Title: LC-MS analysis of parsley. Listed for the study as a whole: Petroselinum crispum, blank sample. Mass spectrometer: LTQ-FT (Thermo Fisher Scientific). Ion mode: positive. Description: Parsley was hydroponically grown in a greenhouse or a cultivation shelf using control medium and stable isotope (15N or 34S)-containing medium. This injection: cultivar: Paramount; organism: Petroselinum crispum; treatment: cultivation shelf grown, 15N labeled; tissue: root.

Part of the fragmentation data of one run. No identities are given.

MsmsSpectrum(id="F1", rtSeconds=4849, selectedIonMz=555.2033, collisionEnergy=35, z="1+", peakList={211.0899: 94, 256.9726: 51, 281.0591: 67, 325.0643: 54, 343.2747: 53, 345.1910: 780, 347.2795: 61, 357.3741: 60, 361.1975: 497, 375.3807: 63, 376.2430: 66, 379.3055: 61, 385.2839: 72, 387.1041: 999, 403.2319: 842, 405.2081: 88, 406.3438: 241, 407.3190: 125, 423.3561: 90, 429.1902: 98, 433.2764: 83, 495.2211: 267, 508.4190: 74, 509.4315: 192, 511.3763: 56, 513.3259: 253, 536.4316: 197, 537.3427: 518})

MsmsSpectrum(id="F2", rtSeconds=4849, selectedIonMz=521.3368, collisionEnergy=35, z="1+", peakList={184.9774: 999, 185.9527: 331, 187.0682: 83, 504.4200: 706, 505.4513: 375})

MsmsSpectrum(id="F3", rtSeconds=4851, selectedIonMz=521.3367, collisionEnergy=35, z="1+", peakList={185.0001: 999, 186.0193: 307, 187.0852: 120, 504.3871: 546, 505.4016: 413})

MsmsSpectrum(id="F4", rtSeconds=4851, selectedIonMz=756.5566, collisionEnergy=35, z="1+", peakList={296.3615: 214, 351.2377: 117, 463.5135: 299, 478.7283: 198, 496.6511: 236, 497.4911: 445, 506.9771: 171, 553.5732: 149, 568.0688: 292, 574.0161: 166, 589.6292: 374, 610.2206: 133, 627.5568: 182, 642.7442: 295, 659.6443: 214, 715.0980: 290, 720.7521: 330, 721.6715: 182, 739.4958: 999, 744.9944: 134})

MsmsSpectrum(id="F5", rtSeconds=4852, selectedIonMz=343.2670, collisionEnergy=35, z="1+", peakList={307.2708: 71, 325.2800: 999})

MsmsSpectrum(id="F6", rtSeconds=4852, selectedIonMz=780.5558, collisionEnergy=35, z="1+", peakList={393.4014: 230, 448.3049: 180, 481.3813: 205, 490.9953: 379, 521.3794: 205, 555.4144: 379, 572.3632: 280, 578.4750: 311, 611.5677: 753, 719.8921: 582, 733.6031: 428, 734.5247: 382, 752.3891: 304, 758.7186: 999, 762.3497: 531})

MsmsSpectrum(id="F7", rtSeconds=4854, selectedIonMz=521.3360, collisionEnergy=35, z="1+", peakList={185.0057: 999, 185.9669: 340, 187.0100: 175, 503.7569: 41, 504.4614: 398, 505.4642: 575})

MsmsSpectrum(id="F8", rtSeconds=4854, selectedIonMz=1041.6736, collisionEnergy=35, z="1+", peakList={503.5151: 302, 521.3509: 999, 705.3666: 194})

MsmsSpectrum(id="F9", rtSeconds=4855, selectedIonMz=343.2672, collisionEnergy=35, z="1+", peakList={307.3146: 42, 325.2796: 999})

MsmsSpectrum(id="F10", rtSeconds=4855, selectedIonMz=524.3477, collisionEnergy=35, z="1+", peakList={185.0143: 999, 186.0389: 433, 187.0231: 481, 188.0975: 84, 452.1055: 47, 504.8864: 100, 506.4945: 776})

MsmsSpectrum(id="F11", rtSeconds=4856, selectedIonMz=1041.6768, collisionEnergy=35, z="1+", peakList={503.5372: 449, 521.3330: 999, 535.4272: 69, 705.4283: 94})

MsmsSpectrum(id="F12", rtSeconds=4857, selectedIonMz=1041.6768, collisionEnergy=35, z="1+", peakList={503.5168: 324, 504.5262: 91, 521.3507: 999, 522.2900: 309, 535.4738: 48, 705.3738: 197, 706.3919: 50})

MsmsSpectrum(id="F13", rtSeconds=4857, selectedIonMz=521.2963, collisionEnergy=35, peakList={184.9644: 999, 503.4863: 612})

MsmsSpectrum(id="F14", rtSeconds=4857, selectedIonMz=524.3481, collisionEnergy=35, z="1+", peakList={185.0188: 999, 186.0862: 461, 187.1160: 491, 188.0689: 103, 503.5372: 49, 505.3433: 730, 506.4659: 645})

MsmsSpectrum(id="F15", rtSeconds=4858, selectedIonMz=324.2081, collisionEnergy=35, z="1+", peakList={268.1164: 999})

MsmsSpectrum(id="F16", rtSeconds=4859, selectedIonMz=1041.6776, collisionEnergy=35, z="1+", peakList={503.4464: 374, 521.2869: 999, 535.5394: 60, 705.3497: 142})

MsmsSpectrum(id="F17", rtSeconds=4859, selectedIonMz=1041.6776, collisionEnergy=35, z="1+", peakList={503.4681: 378, 504.4467: 107, 521.3176: 999, 522.3811: 216, 535.2797: 65, 705.3417: 136})

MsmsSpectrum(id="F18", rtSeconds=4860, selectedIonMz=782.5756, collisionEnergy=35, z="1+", peakList={333.6649: 247, 362.1400: 194, 374.1295: 300, 376.0015: 247, 490.1080: 195, 496.5856: 380, 502.4183: 999, 519.8085: 273, 520.4490: 251, 576.5224: 221, 582.4972: 203, 619.5692: 512, 634.3855: 194, 635.5063: 274, 646.4187: 361, 648.9990: 221, 650.0989: 274, 653.4678: 273, 684.6830: 433, 699.2849: 592, 708.5903: 309, 713.3258: 220, 732.9846: 512, 746.0482: 449, 751.1402: 355, 754.9380: 309, 764.5370: 273})

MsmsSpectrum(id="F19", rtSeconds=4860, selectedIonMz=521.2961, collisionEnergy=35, peakList={184.9540: 999, 503.4094: 645})

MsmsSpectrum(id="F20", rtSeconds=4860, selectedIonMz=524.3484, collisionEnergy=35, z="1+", peakList={184.9780: 999, 186.0953: 471, 187.0777: 563, 188.1230: 107, 504.6995: 133, 505.6999: 379, 506.4638: 745})

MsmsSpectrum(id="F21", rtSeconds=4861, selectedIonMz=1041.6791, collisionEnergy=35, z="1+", peakList={503.4370: 444, 504.5008: 129, 521.3117: 999, 522.3726: 191, 535.3613: 47, 705.3348: 121})

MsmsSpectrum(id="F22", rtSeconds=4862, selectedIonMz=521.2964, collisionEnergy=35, peakList={184.9868: 999, 503.3840: 638})

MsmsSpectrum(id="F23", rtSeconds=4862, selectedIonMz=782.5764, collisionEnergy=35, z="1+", peakList={493.4373: 116, 495.5790: 165, 500.6538: 178, 520.3420: 91, 529.5951: 91, 539.3799: 214, 542.0228: 180, 550.6108: 116, 581.6968: 190, 661.7637: 141, 674.7285: 231, 707.8848: 78, 720.4279: 178, 723.8126: 165, 728.8414: 128, 763.9819: 999})

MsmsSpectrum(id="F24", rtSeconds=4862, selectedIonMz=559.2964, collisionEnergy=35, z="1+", peakList={499.2447: 999})

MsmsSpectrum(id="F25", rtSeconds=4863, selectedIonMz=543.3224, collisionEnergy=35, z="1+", peakList={483.3594: 999})

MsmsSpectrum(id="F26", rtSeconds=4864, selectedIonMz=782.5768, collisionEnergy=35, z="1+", peakList={283.8734: 133, 344.2800: 121, 425.0702: 98, 502.5401: 86, 541.7716: 136, 584.4799: 90, 598.5426: 74, 620.1575: 121, 627.7719: 133, 717.0988: 110, 720.1777: 121, 729.4340: 180, 738.8263: 98, 758.5817: 161, 764.3753: 999})

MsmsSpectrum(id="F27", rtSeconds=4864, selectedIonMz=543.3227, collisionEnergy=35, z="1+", peakList={483.3423: 999, 525.0682: 55})

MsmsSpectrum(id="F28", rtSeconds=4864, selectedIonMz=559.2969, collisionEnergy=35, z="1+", peakList={499.3162: 999})

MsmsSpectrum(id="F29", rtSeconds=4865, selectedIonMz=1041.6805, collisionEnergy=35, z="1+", peakList={503.5275: 387, 504.4232: 505, 505.2472: 86, 521.2732: 862, 522.3571: 999, 523.4147: 198, 535.6429: 118, 705.1467: 73, 706.1757: 226, 707.3844: 108})

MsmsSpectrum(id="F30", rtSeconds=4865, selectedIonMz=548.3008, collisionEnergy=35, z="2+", peakList={379.9476: 59, 503.4859: 461, 504.4293: 40, 521.3588: 474, 539.1912: 316, 573.3054: 73, 574.3531: 189, 575.3142: 999, 576.4996: 51, 592.3650: 110, 990.3799: 92, 991.3818: 54})
